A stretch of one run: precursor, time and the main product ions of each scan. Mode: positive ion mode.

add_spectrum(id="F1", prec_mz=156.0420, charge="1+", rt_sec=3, mass_to_charge=[72.9378,74.0971,90.9482,108.9586,113.9640,114.9661,115.9644,130.0627,131.9743,156.0422], y=[71,17,24,8,91,9,19,12,55,100])

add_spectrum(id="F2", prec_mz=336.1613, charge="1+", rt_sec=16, mass_to_charge=[70.0658,80.9485,82.9455,104.9926,140.0682,160.0345,162.0502,173.1398,219.0828,220.0669], y=[7,15,11,10,100,35,36,8,9,8])

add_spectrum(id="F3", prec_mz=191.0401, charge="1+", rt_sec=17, mass_to_charge=[62.9825,132.9870,134.0189,173.0298,174.0142,174.0324,174.9974,191.0403], y=[5,1,1,22,1,1,1,100])

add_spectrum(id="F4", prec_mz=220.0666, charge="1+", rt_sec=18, mass_to_charge=[62.9824,80.9485,87.9775,104.9926,159.0504,160.0546,162.0501,177.0609,203.0390,220.0666], y=[12,10,17,15,66,6,12,100,14,65])

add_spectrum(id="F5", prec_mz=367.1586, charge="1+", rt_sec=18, mass_to_charge=[74.0971,80.9484,134.0188,135.0028,140.0681,141.0720,191.0402,191.0766,194.0223], y=[4,3,3,24,100,3,27,25,4])

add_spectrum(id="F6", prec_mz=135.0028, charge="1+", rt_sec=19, mass_to_charge=[62.9825,63.0071,87.0267,88.0301,89.0225,91.0545,92.0596,119.0494,131.0192,135.0029], y=[19,6,2,4,8,28,31,17,2,100])

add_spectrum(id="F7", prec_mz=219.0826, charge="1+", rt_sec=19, mass_to_charge=[62.9825,82.9455,86.9935,87.9775,159.0504,160.0541,162.0500,177.0610,203.0405,219.0830], y=[18,5,7,11,86,4,12,86,8,100])

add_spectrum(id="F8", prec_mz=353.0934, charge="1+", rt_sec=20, mass_to_charge=[62.9825,135.0029,164.0294,177.0247,191.0404,191.0765,215.0399,233.0509,233.0867,234.9816], y=[16,12,13,14,34,63,12,100,62,11])

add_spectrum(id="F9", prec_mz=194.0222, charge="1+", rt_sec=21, mass_to_charge=[58.0659,62.9826,80.9484,82.9453,135.0028,135.0443,136.0063,175.1527,188.9243,194.0222], y=[3,1,2,3,26,12,3,2,2,100])

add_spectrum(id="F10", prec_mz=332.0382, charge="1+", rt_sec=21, mass_to_charge=[62.9825,143.0312,149.0685,164.9195,169.9859,191.0404,211.0689,211.1052,211.9963,332.0390], y=[10,10,5,27,6,11,15,21,100,16])

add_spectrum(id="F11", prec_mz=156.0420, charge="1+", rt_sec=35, mass_to_charge=[72.9378,74.0971,90.9481,110.0716,113.9639,115.9643,130.0630,131.9743,133.9745,156.0421], y=[64,11,26,76,97,16,11,60,10,100])

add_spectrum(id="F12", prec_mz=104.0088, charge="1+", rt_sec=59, mass_to_charge=[56.9656,58.0658,60.9872,62.9298,78.9976,84.9604,97.0080,99.0036], y=[3,8,5,3,13,5,100,4])

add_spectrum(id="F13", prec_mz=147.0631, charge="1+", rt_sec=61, mass_to_charge=[84.0448,91.0546,97.0080,118.0653,119.0686,122.0193,124.0151,130.0290,142.0252,147.0639], y=[4,5,4,100,21,4,33,7,5,8])

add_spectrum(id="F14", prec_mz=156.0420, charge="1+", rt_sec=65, mass_to_charge=[72.9378,74.0971,90.9483,110.0715,113.9640,114.9650,115.9645,130.0630,131.9743,156.0421], y=[47,21,19,12,68,9,16,12,38,100])

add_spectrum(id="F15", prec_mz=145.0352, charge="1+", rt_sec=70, mass_to_charge=[84.9603,97.0081,99.0445,102.9705,118.0654,121.9665,122.0194,145.0354], y=[10,7,2,2,13,3,100,4])

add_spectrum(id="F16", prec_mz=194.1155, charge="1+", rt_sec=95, mass_to_charge=[58.0659,84.9601,107.0491,135.0440,136.0471,140.0096,194.1164], y=[11,1,2,28,1,1,100])

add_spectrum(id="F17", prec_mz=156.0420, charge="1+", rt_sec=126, mass_to_charge=[72.9378,74.0972,90.9481,108.9584,110.0711,113.9639,115.9645,130.0629,131.9742,156.0421], y=[70,19,23,10,10,92,25,12,59,100])

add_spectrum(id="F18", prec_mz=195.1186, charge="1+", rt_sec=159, mass_to_charge=[58.0660,64.9779,84.9604,107.0492,113.9640,123.1229,131.9743,135.0441,136.0476,195.1191], y=[15,3,4,4,12,3,9,60,14,100])

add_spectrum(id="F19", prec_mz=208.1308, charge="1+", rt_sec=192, mass_to_charge=[58.0660,68.9615,70.9690,84.9602,87.0104,108.9383,149.0596,198.1567,203.9381,208.1310], y=[4,4,5,10,5,5,15,5,8,100])

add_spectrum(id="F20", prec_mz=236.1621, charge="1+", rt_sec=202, mass_to_charge=[54.9726,84.9605,98.8810,153.9585,184.7772,236.1621], y=[5,13,6,7,6,100])

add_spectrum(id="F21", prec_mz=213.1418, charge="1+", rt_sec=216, mass_to_charge=[88.0763,95.0162,129.0480,131.0274,145.0429,147.0222,179.0997,195.1313,197.1107,213.1418], y=[2,2,25,6,31,3,7,18,7,100])

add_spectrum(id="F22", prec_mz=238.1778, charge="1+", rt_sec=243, mass_to_charge=[56.9729,135.0808,195.1019,196.1049,226.0921,238.1776], y=[5,10,30,14,6,100])

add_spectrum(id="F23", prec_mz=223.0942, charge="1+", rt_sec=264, mass_to_charge=[56.9656,84.9603,137.8170,176.9807,182.9960,188.0045,199.9964,201.0071,219.0176,223.0945], y=[18,5,5,14,13,5,12,100,75,48])

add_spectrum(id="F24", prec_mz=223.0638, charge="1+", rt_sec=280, mass_to_charge=[56.9657,57.9071,67.0287,72.0258,84.9604,135.0280,176.9813,199.9972,219.0904,223.0636], y=[22,12,13,16,23,17,33,34,100,93])

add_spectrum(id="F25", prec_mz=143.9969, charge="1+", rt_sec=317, mass_to_charge=[56.9657,79.0185,84.9603,88.0237,97.0080,102.9707,120.0240,120.9812,121.9664,122.0195], y=[5,30,49,20,9,12,7,7,27,100])

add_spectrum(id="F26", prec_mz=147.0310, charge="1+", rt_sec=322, mass_to_charge=[64.9282,97.0082,105.9543,122.0191,123.9645,124.0151,130.0289,142.0254,147.0308], y=[5,5,2,8,27,100,8,14,7])

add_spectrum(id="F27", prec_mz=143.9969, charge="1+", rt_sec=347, mass_to_charge=[56.9656,62.9299,79.0185,84.9603,88.0237,97.0080,102.9707,120.9808,121.9664,122.0195], y=[8,7,44,74,45,10,21,10,56,100])

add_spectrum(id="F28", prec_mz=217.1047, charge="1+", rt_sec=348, mass_to_charge=[54.9125,80.9485,137.0133,157.0266,196.2391,217.1045], y=[6,16,5,10,6,100])

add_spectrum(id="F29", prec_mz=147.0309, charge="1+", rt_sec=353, mass_to_charge=[64.9281,97.0082,105.9542,119.0859,122.0195,123.9645,124.0152,130.0291,142.0253,147.0305], y=[7,5,5,3,7,45,100,9,13,5])

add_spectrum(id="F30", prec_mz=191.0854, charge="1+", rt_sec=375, mass_to_charge=[52.0175,123.8582,126.9716,133.0649,191.0852], y=[6,7,8,15,100])

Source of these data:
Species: Rattus norvegicus
Mass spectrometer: Q Exactive
Material: blood plasma
Method: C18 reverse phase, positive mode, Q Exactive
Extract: methanol-water methanol-water (4:1)
Latitude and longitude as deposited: 42.06 N, 87.67 W
Sleep: ad libitum
Treatment: control diet
Time: time point 4
Strain: Sprague Dawley
Title: ONR Primary - Stool and Plasma
